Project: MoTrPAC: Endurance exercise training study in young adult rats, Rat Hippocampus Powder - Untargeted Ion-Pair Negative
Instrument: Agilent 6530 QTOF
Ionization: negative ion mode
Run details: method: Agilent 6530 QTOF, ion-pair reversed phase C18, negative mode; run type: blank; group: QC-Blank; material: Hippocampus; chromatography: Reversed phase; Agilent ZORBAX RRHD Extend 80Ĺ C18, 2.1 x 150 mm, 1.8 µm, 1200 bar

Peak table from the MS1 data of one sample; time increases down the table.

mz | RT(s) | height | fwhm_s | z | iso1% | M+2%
635.003 | 449 | 9.3e2 | 16 | - | - | -
552.918 | 449 | 8.8e2 | 15 | - | - | -
766.944 | 449 | 8.7e2 | 7 | - | - | -
711.995 | 449 | 8.1e2 | 39 | - | - | -
585.933 | 449 | 8.0e2 | 19 | - | - | -
800.906 | 449 | 7.7e2 | 11 | - | - | -
524.968 | 450 | 1.7e3 | 7 | - | - | -
728.964 | 450 | 1.5e3 | 64 | - | - | -
472.003 | 450 | 1.1e3 | 14 | - | - | -
519.943 | 450 | 1.1e3 | 22 | - | - | -
665.962 | 450 | 9.6e2 | 26 | - | - | -
810.970 | 450 | 7.0e2 | 18 | - | - | -
457.148 | 451 | 1.6e3 | 28 | - | - | -
627.015 | 451 | 1.6e3 | 33 | - | - | -
588.983 | 451 | 1.4e3 | 18 | - | - | -
605.977 | 451 | 1.2e3 | 8 | - | - | -
886.957 | 451 | 1.1e3 | 18 | - | - | -
438.968 | 451 | 1.1e3 | 25 | - | - | -
864.938 | 451 | 9.9e2 | 15 | - | - | -
359.030 | 451 | 9.9e2 | 15 | - | - | -
545.168 | 451 | 9.7e2 | 20 | - | - | -
742.899 | 451 | 9.6e2 | 10 | - | - | -
846.934 | 451 | 9.4e2 | 9 | - | - | -
514.123 | 451 | 8.7e2 | 19 | - | - | -
663.986 | 451 | 8.2e2 | 8 | - | - | -
431.988 | 451 | 8.2e2 | 12 | - | - | -
517.960 | 451 | 7.9e2 | 12 | - | - | -
670.008 | 451 | 7.7e2 | 26 | - | - | -
543.942 | 451 | 7.5e2 | 9 | - | - | -
461.193 | 451 | 7.5e2 | 7 | - | - | -
496.162 | 452 | 1.4e3 | 21 | - | - | -
463.163 | 452 | 1.2e3 | 25 | - | - | -
532.922 | 452 | 1.2e3 | 13 | - | - | -
828.966 | 452 | 1.2e3 | 20 | - | - | -
614.980 | 452 | 1.1e3 | 18 | - | - | -
392.140 | 452 | 1.0e3 | 18 | - | - | -
520.965 | 452 | 9.7e2 | 10 | - | - | -
563.988 | 452 | 9.6e2 | 8 | - | - | -
780.951 | 452 | 9.3e2 | 10 | - | - | -
539.152 | 452 | 9.0e2 | 20 | - | - | -
590.116 | 452 | 8.9e2 | 20 | - | - | -
744.925 | 452 | 8.2e2 | 7 | - | - | -
310.201 | 452 | 8.0e2 | 10 | - | - | -
650.959 | 452 | 7.6e2 | 9 | - | - | -
576.930 | 453 | 1.4e3 | 10 | - | - | -
678.137 | 453 | 1.1e3 | 16 | - | - | -
532.977 | 453 | 1.0e3 | 10 | - | - | -
654.149 | 453 | 9.7e2 | 18 | - | - | -
456.933 | 453 | 8.6e2 | 6 | - | - | -
557.971 | 453 | 7.7e2 | 25 | - | - | -
709.008 | 453 | 7.6e2 | 7 | - | - | -
442.973 | 454 | 1.3e3 | 12 | - | - | -
441.034 | 454 | 1.1e3 | 14 | - | - | -
436.949 | 454 | 9.2e2 | 8 | - | - | -
497.001 | 454 | 8.8e2 | 25 | - | - | -
601.941 | 455 | 1.1e3 | 6 | - | - | -
620.917 | 455 | 9.5e2 | 6 | - | - | -
624.195 | 455 | 8.7e2 | 17 | - | - | -
726.994 | 455 | 7.0e2 | 16 | - | - | -
606.977 | 456 | 1.8e3 | 23 | - | - | -
688.969 | 456 | 1.2e3 | 19 | - | - | -
631.964 | 456 | 1.2e3 | 28 | - | - | -
629.994 | 456 | 1.1e3 | 59 | - | - | -
633.033 | 456 | 1.1e3 | 7 | - | - | -
618.925 | 456 | 1.0e3 | 16 | - | - | -
567.965 | 456 | 6.9e2 | 7 | - | - | -
551.030 | 457 | 1.8e3 | 42 | - | - | -
762.960 | 457 | 1.4e3 | 37 | - | - | -
624.937 | 457 | 1.2e3 | 8 | - | - | -
716.926 | 457 | 1.0e3 | 13 | - | - | -
526.969 | 457 | 9.4e2 | 14 | - | - | -
536.909 | 457 | 9.3e2 | 9 | - | - | -
543.005 | 457 | 7.9e2 | 22 | - | - | -
572.148 | 457 | 6.9e2 | 17 | - | - | -
486.969 | 458 | 1.1e3 | 6 | - | - | -
663.142 | 458 | 8.6e2 | 20 | - | - | -
1062.017 | 458 | 7.0e2 | 7 | - | - | -
467.021 | 459 | 1.8e3 | 39 | - | - | -
484.978 | 459 | 1.3e3 | 13 | - | - | -
381.163 | 459 | 1.3e3 | 25 | - | - | -
549.963 | 459 | 1.2e3 | 58 | - | - | -
744.988 | 459 | 1.1e3 | 48 | - | - | -
556.146 | 459 | 9.8e2 | 16 | - | - | -
316.980 | 459 | 9.8e2 | 29 | - | - | -
581.139 | 459 | 9.7e2 | 18 | - | - | -
806.938 | 459 | 9.3e2 | 17 | - | - | -
436.944 | 459 | 8.9e2 | 5 | - | - | -
868.977 | 459 | 8.4e2 | 20 | - | - | -
472.003 | 460 | 1.4e3 | 18 | - | - | -
592.950 | 460 | 1.3e3 | 15 | - | - | -
724.945 | 460 | 1.3e3 | 13 | - | - | -
534.930 | 460 | 1.1e3 | 11 | - | - | -
507.036 | 460 | 1.1e3 | 22 | - | - | -
523.970 | 460 | 1.0e3 | 9 | - | - | -
431.051 | 460 | 1.0e3 | 13 | - | - | -
455.178 | 460 | 9.9e2 | 17 | - | - | -
458.967 | 460 | 9.2e2 | 10 | - | - | -
358.962 | 460 | 9.2e2 | 8 | - | - | -
730.961 | 460 | 8.7e2 | 21 | - | - | -
870.963 | 460 | 8.7e2 | 6 | - | - | -
334.975 | 460 | 8.2e2 | 7 | - | - | -
723.942 | 460 | 6.9e2 | 8 | - | - | -
656.953 | 461 | 1.3e3 | 12 | - | - | -
631.027 | 461 | 1.2e3 | 23 | - | - | -
742.170 | 461 | 1.1e3 | 15 | - | - | -
696.979 | 461 | 1.0e3 | 26 | - | - | -
133.923 | 461 | 1.0e3 | 6 | - | - | -
359.031 | 461 | 1.0e3 | 9 | - | - | -
764.942 | 461 | 1.0e3 | 18 | - | - | -
642.958 | 461 | 9.7e2 | 10 | - | - | -
345.016 | 461 | 9.5e2 | 15 | - | - | -
701.917 | 461 | 8.9e2 | 6 | - | - | -
742.917 | 461 | 8.0e2 | 16 | - | - | -
537.179 | 461 | 7.9e2 | 12 | - | - | -
816.910 | 461 | 7.8e2 | 13 | - | - | -
738.919 | 461 | 6.9e2 | 10 | - | - | -
778.138 | 461 | 6.9e2 | 9 | - | - | -
660.168 | 462 | 1.9e3 | 20 | 1 | 50 | -
549.025 | 462 | 1.8e3 | 19 | - | - | -
542.193 | 462 | 1.5e3 | 23 | - | - | -
636.150 | 462 | 1.4e3 | 21 | - | - | -
576.940 | 462 | 1.4e3 | 5 | - | - | -
675.021 | 462 | 1.2e3 | 50 | - | - | -
583.962 | 462 | 1.2e3 | 53 | - | - | -
581.989 | 462 | 1.1e3 | 37 | - | - | -
674.947 | 462 | 1.1e3 | 20 | - | - | -
392.968 | 462 | 1.0e3 | 16 | - | - | -
441.032 | 462 | 1.0e3 | 17 | - | - | -
470.032 | 462 | 1.0e3 | 54 | - | - | -
620.930 | 462 | 9.8e2 | 9 | - | - | -
672.121 | 462 | 9.6e2 | 20 | - | - | -
751.005 | 462 | 9.3e2 | 7 | - | - | -
638.149 | 462 | 9.2e2 | 11 | - | - | -
185.042 | 462 | 8.9e2 | 6 | - | - | -
543.945 | 462 | 8.5e2 | 10 | - | - | -
667.939 | 462 | 7.9e2 | 11 | - | - | -
512.020 | 462 | 7.8e2 | 17 | - | - | -
681.961 | 462 | 7.0e2 | 10 | - | - | -
703.008 | 462 | 6.9e2 | 13 | - | - | -
627.007 | 463 | 1.6e3 | 5 | - | - | -
564.979 | 463 | 1.5e3 | 7 | - | - | -
706.954 | 463 | 1.4e3 | 9 | 1 | 60 | -
501.958 | 463 | 1.2e3 | 20 | - | - | -
588.991 | 463 | 1.2e3 | 5 | - | - | -
542.937 | 463 | 1.0e3 | 8 | - | - | -
596.134 | 463 | 9.1e2 | 11 | - | - | -
788.956 | 463 | 8.5e2 | 9 | - | - | -
736.156 | 463 | 8.1e2 | 10 | - | - | -
780.935 | 463 | 7.9e2 | 8 | - | - | -
455.010 | 463 | 7.9e2 | 18 | - | - | -
513.049 | 463 | 7.5e2 | 8 | - | - | -
116.973 | 463 | 7.2e2 | 10 | - | - | -
128.950 | 464 | 1.4e3 | 20 | - | - | -
618.178 | 464 | 1.4e3 | 23 | - | - | -
786.979 | 464 | 1.3e3 | 44 | - | - | -
299.159 | 464 | 1.2e3 | 21 | - | - | -
442.967 | 464 | 1.1e3 | 10 | - | - | -
608.966 | 464 | 1.0e3 | 17 | - | - | -
782.934 | 464 | 9.3e2 | 9 | - | - | -
463.168 | 464 | 9.0e2 | 15 | - | - | -
456.932 | 464 | 8.8e2 | 9 | - | - | -
621.152 | 464 | 7.8e2 | 13 | - | - | -
842.868 | 464 | 7.5e2 | 9 | - | - | -
425.037 | 464 | 7.1e2 | 18 | - | - | -
798.935 | 464 | 7.0e2 | 10 | - | - | -
547.991 | 465 | 1.3e3 | 44 | - | - | -
646.960 | 465 | 1.1e3 | 9 | 1 | 55 | -
671.980 | 465 | 1.0e3 | 24 | - | - | -
469.994 | 465 | 8.3e2 | 10 | - | - | -
421.200 | 465 | 8.0e2 | 12 | - | - | -
720.975 | 465 | 7.3e2 | 9 | - | - | -
343.031 | 465 | 7.1e2 | 6 | - | - | -
722.952 | 466 | 1.5e3 | 6 | - | - | -
119.947 | 466 | 1.4e3 | 3 | - | - | -
563.988 | 466 | 8.5e2 | 7 | - | - | -
188.018 | 466 | 8.2e2 | 6 | - | - | -
955.972 | 466 | 6.9e2 | 8 | - | - | -
383.984 | 467 | 1.5e3 | 43 | - | - | -
465.986 | 468 | 1.7e3 | 86 | - | - | -
601.936 | 468 | 1.2e3 | 7 | - | - | -
683.938 | 468 | 9.6e2 | 13 | - | - | -
625.950 | 468 | 9.1e2 | 8 | - | - | -
390.001 | 469 | 1.3e3 | 47 | - | - | -
565.964 | 469 | 1.1e3 | 13 | - | - | -
467.964 | 469 | 8.9e2 | 7 | - | - | -
592.951 | 469 | 8.9e2 | 33 | - | - | -
519.928 | 469 | 7.9e2 | 10 | - | - | -
375.145 | 469 | 7.8e2 | 12 | - | - | -
523.977 | 469 | 7.4e2 | 10 | - | - | -
219.978 | 470 | 1.2e3 | 9 | - | - | -
627.019 | 470 | 9.8e2 | 7 | - | - | -
301.979 | 470 | 9.1e2 | 9 | - | - | -
485.955 | 470 | 8.3e2 | 9 | - | - | -
237.951 | 472 | 8.6e2 | 11 | - | - | -
428.946 | 472 | 8.3e2 | 8 | - | - | -
486.935 | 472 | 7.1e2 | 8 | - | - | -
483.962 | 474 | 1.6e3 | 24 | - | - | -
689.956 | 474 | 7.9e2 | 9 | - | - | -
401.958 | 474 | 7.0e2 | 13 | - | - | -
347.010 | 475 | 7.6e2 | 6 | - | - | -
510.951 | 476 | 1.2e3 | 13 | - | - | -
376.210 | 480 | 6.9e2 | 32 | - | - | -
547.983 | 480 | 6.8e2 | 8 | - | - | -
565.958 | 481 | 1.1e3 | 8 | - | - | -
680.963 | 483 | 8.5e2 | 10 | - | - | -
234.973 | 485 | 9.5e2 | 12 | - | - | -
468.960 | 485 | 8.4e2 | 31 | - | - | -
486.933 | 485 | 7.7e2 | 16 | - | - | -
243.898 | 486 | 1.2e3 | 9 | - | - | -
565.965 | 490 | 1.1e3 | 30 | 1 | 32 | -
305.022 | 490 | 8.3e2 | 5 | - | - | -
622.970 | 491 | 7.4e2 | 6 | - | - | -
231.943 | 492 | 1.0e3 | 28 | - | - | -
374.993 | 492 | 8.7e2 | 35 | - | - | -
710.992 | 492 | 8.2e2 | 14 | - | - | -
511.018 | 492 | 7.1e2 | 20 | - | - | -
604.974 | 494 | 7.3e2 | 9 | - | - | -
539.001 | 495 | 9.3e2 | 11 | - | - | -
516.958 | 496 | 7.7e2 | 10 | - | - | -
593.017 | 497 | 7.3e2 | 13 | - | - | -
243.900 | 499 | 1.1e3 | 23 | - | - | -
482.980 | 500 | 7.1e2 | 16 | - | - | -
583.959 | 501 | 6.8e2 | 32 | - | - | -
234.975 | 503 | 1.2e3 | 28 | - | - | -
231.944 | 505 | 8.9e2 | 18 | - | - | -
564.982 | 508 | 6.8e2 | 11 | - | - | -
124.984 | 509 | 1.2e3 | 5 | - | - | -
401.896 | 509 | 8.4e2 | 18 | - | - | -
343.968 | 511 | 7.5e2 | 16 | - | - | -
545.014 | 512 | 9.8e2 | 27 | - | - | -
393.115 | 512 | 7.5e2 | 8 | - | - | -
556.976 | 513 | 6.8e2 | 4 | - | - | -
510.954 | 513 | 6.8e2 | 13 | - | - | -
805.985 | 514 | 1.5e3 | 7 | - | - | -
443.078 | 514 | 1.1e3 | 10 | - | - | -
301.979 | 514 | 7.4e2 | 13 | - | - | -
360.073 | 514 | 6.9e2 | 6 | - | - | -
446.053 | 515 | 1.5e3 | 5 | - | - | -
131.944 | 515 | 7.3e2 | 12 | - | - | -
628.994 | 516 | 7.1e2 | 10 | - | - | -
358.198 | 519 | 1.3e3 | 24 | - | - | -
501.956 | 519 | 7.7e2 | 18 | - | - | -
474.975 | 519 | 7.4e2 | 12 | - | - | -
255.233 | 522 | 1.2e3 | 20 | - | - | -
390.000 | 523 | 1.4e3 | 18 | - | - | -
401.899 | 524 | 1.5e3 | 28 | - | - | -
115.921 | 524 | 1.2e3 | 22 | - | - | -
524.969 | 524 | 8.4e2 | 4 | - | - | -
299.007 | 525 | 1.2e3 | 15 | - | - | -
469.028 | 525 | 1.1e3 | 28 | - | - | -
551.033 | 525 | 8.0e2 | 12 | - | - | -
99.926 | 525 | 7.2e2 | 14 | - | - | -
428.945 | 526 | 7.8e2 | 10 | - | - | -
565.957 | 527 | 8.7e2 | 8 | - | - | -
538.998 | 527 | 7.5e2 | 27 | - | - | -
556.976 | 529 | 7.5e2 | 17 | - | - | -
280.158 | 530 | 9.4e2 | 23 | - | - | -
395.882 | 531 | 8.1e2 | 13 | - | - | -
225.926 | 536 | 1.2e3 | 42 | - | - | -
124.984 | 537 | 1.2e3 | 12 | - | - | -
169.048 | 537 | 8.7e2 | 24 | - | - | -
571.854 | 538 | 1.1e3 | 27 | - | - | -
409.039 | 538 | 9.9e2 | 12 | - | - | -
536.007 | 538 | 9.6e2 | 6 | - | - | -
628.994 | 538 | 7.4e2 | 21 | - | - | -
316.921 | 539 | 7.2e2 | 49 | - | - | -
333.053 | 540 | 8.0e2 | 9 | - | - | -
352.246 | 540 | 7.6e2 | 10 | - | - | -
172.022 | 543 | 9.4e2 | 11 | - | - | -
87.045 | 547 | 1.2e3 | 7 | - | - | -
327.037 | 547 | 1.0e3 | 8 | - | - | -
415.056 | 547 | 7.5e2 | 22 | - | - | -
451.029 | 549 | 7.4e2 | 8 | - | - | -
645.335 | 554 | 7.9e2 | 5 | - | - | -
143.991 | 555 | 1.3e3 | 6 | - | - | -
826.786 | 556 | 9.2e2 | 22 | - | - | -
511.020 | 556 | 7.7e2 | 20 | - | - | -
562.987 | 556 | 6.9e2 | 7 | - | - | -
299.005 | 557 | 1.2e3 | 10 | - | - | -
911.763 | 557 | 9.0e2 | 29 | - | - | -
545.013 | 557 | 7.1e2 | 10 | - | - | -
352.243 | 559 | 7.4e2 | 17 | - | - | -
124.984 | 560 | 1.3e3 | 46 | - | - | -
283.264 | 561 | 1.3e3 | 31 | - | - | -
486.876 | 563 | 1.0e3 | 29 | - | - | -
513.990 | 563 | 7.7e2 | 25 | - | - | -
507.974 | 564 | 8.8e2 | 20 | - | - | -
480.986 | 565 | 1.1e3 | 7 | - | - | -
689.361 | 567 | 1.2e3 | 3 | - | - | -
425.972 | 567 | 8.6e2 | 30 | - | - | -
390.001 | 567 | 7.2e2 | 22 | - | - | -
650.816 | 567 | 7.0e2 | 20 | - | - | -
692.335 | 568 | 8.6e2 | 5 | - | - | -
326.193 | 569 | 1.1e3 | 13 | - | - | -
472.003 | 569 | 7.7e2 | 20 | - | - | -
255.232 | 570 | 8.0e2 | 26 | - | - | -
112.985 | 571 | 1.6e3 | 6 | - | - | -
649.364 | 573 | 8.8e2 | 5 | - | - | -
733.385 | 578 | 1.1e3 | 7 | - | - | -
656.829 | 580 | 1.2e3 | 15 | - | - | -
741.807 | 580 | 9.3e2 | 6 | - | - | -
222.015 | 586 | 8.0e2 | 6 | - | - | -
375.225 | 586 | 7.9e2 | 9 | - | - | -
450.275 | 587 | 9.9e2 | 5 | - | - | -
96.961 | 588 | 1.3e3 | 6 | - | - | -
116.928 | 588 | 8.9e2 | 10 | - | - | -
777.414 | 589 | 8.6e2 | 3 | - | - | -
370.282 | 589 | 6.9e2 | 9 | - | - | -
119.036 | 590 | 1.8e3 | 6 | - | - | -
780.384 | 591 | 8.7e2 | 7 | - | - | -
424.125 | 592 | 1.0e3 | 6 | - | - | -
217.003 | 594 | 7.1e2 | 12 | - | - | -
425.972 | 596 | 7.6e2 | 35 | - | - | -
255.234 | 596 | 7.6e2 | 19 | - | - | -
390.000 | 597 | 1.1e3 | 18 | - | - | -
472.004 | 597 | 9.6e2 | 21 | - | - | -
824.413 | 598 | 1.2e3 | 6 | - | - | -
283.266 | 601 | 1.3e3 | 12 | - | - | -
422.998 | 604 | 1.0e3 | 24 | - | - | -
387.027 | 607 | 1.6e3 | 39 | - | - | -
507.978 | 607 | 9.4e2 | 7 | - | - | -
868.437 | 607 | 7.6e2 | 6 | - | - | -
217.005 | 608 | 9.1e2 | 13 | - | - | -
996.008 | 608 | 7.6e2 | 18 | - | - | -
390.003 | 609 | 1.2e3 | 17 | - | - | -
554.004 | 609 | 6.9e2 | 12 | - | - | -
480.984 | 611 | 7.1e2 | 23 | - | - | -
326.193 | 612 | 1.2e3 | 14 | - | - | -
305.023 | 612 | 7.3e2 | 37 | - | - | -
441.034 | 614 | 7.0e2 | 21 | - | - | -
912.467 | 615 | 8.4e2 | 5 | - | - | -
472.002 | 616 | 9.1e2 | 15 | - | - | -
465.985 | 616 | 7.8e2 | 13 | - | - | -
764.555 | 617 | 1.0e3 | 29 | - | - | -
225.926 | 618 | 9.3e2 | 29 | - | - | -
124.984 | 620 | 1.3e3 | 22 | - | - | -
761.579 | 620 | 7.4e2 | 15 | - | - | -
387.024 | 621 | 1.1e3 | 7 | - | - | -
283.264 | 622 | 7.9e2 | 40 | - | - | -
443.250 | 623 | 9.9e2 | 8 | - | - | -
255.234 | 626 | 1.0e3 | 4 | - | - | -
506.100 | 632 | 7.8e2 | 7 | - | - | -
588.102 | 632 | 7.4e2 | 6 | - | - | -
667.130 | 632 | 7.2e2 | 8 | - | - | -
871.246 | 633 | 1.8e3 | 5 | 1 | 50 | -
735.239 | 633 | 1.7e3 | 5 | 1 | 56 | -
817.243 | 633 | 1.4e3 | 4 | 1 | 59 | -
902.217 | 633 | 9.0e2 | 4 | 1 | 45 | -
905.192 | 633 | 8.7e2 | 5 | - | - | -
619.073 | 633 | 8.1e2 | 6 | - | - | -
1096.161 | 633 | 8.1e2 | 4 | - | - | -
1044.242 | 633 | 7.8e2 | 5 | - | - | -
503.124 | 634 | 1.9e3 | 6 | - | - | -
959.267 | 634 | 1.7e3 | 6 | 1 | 74 | -
676.120 | 634 | 1.4e3 | 7 | - | - | -
585.125 | 634 | 1.3e3 | 7 | - | - | -
877.198 | 634 | 1.3e3 | 5 | - | - | -
899.245 | 634 | 1.2e3 | 5 | - | - | -
962.170 | 634 | 1.2e3 | 5 | - | - | -
1103.359 | 634 | 1.1e3 | 4 | - | - | -
449.118 | 634 | 9.6e2 | 7 | - | - | -
1047.149 | 634 | 9.4e2 | 5 | - | - | -
764.004 | 634 | 8.8e2 | 8 | - | - | -
848.985 | 634 | 8.7e2 | 6 | - | - | -
981.243 | 634 | 7.7e2 | 6 | - | - | -
1050.184 | 634 | 7.4e2 | 4 | - | - | -
673.146 | 635 | 1.7e3 | 9 | - | - | -
939.974 | 635 | 1.7e3 | 7 | 1 | 35 | -
962.240 | 635 | 1.6e3 | 5 | 1 | 58 | -
820.216 | 635 | 1.2e3 | 6 | - | - | -
531.121 | 635 | 1.2e3 | 6 | - | - | -
679.094 | 635 | 1.1e3 | 7 | - | - | -
965.216 | 635 | 9.8e2 | 6 | 1 | 62 | -
1132.124 | 635 | 8.8e2 | 4 | - | - | -
758.124 | 635 | 8.4e2 | 6 | - | - | -
616.097 | 635 | 8.1e2 | 6 | - | - | -
764.067 | 635 | 8.0e2 | 6 | - | - | -
679.029 | 635 | 7.1e2 | 7 | - | - | -
1024.953 | 636 | 1.3e3 | 6 | - | - | -
231.943 | 636 | 1.3e3 | 14 | - | - | -
534.095 | 636 | 1.1e3 | 7 | - | - | -
452.093 | 636 | 1.1e3 | 7 | - | - | -
682.071 | 636 | 1.0e3 | 7 | - | - | -
622.050 | 636 | 9.2e2 | 7 | - | - | -
1109.929 | 636 | 7.0e2 | 9 | - | - | -
316.921 | 637 | 1.8e3 | 12 | - | - | -
410.144 | 637 | 1.7e3 | 5 | - | - | -
868.063 | 637 | 1.1e3 | 12 | - | - | -
429.150 | 637 | 1.1e3 | 7 | - | - | -
953.040 | 637 | 1.0e3 | 8 | - | - | -
517.102 | 637 | 7.4e2 | 8 | - | - | -
933.958 | 637 | 7.0e2 | 8 | - | - | -
511.152 | 638 | 8.4e2 | 6 | - | - | -
486.876 | 639 | 1.7e3 | 13 | - | - | -
401.899 | 639 | 1.6e3 | 13 | - | - | -
1038.014 | 639 | 8.6e2 | 12 | - | - | -
650.813 | 640 | 1.0e3 | 14 | - | - | -
996.743 | 641 | 1.9e3 | 15 | - | - | -
1081.718 | 641 | 1.8e3 | 10 | - | - | -
1166.696 | 641 | 1.6e3 | 10 | - | - | -
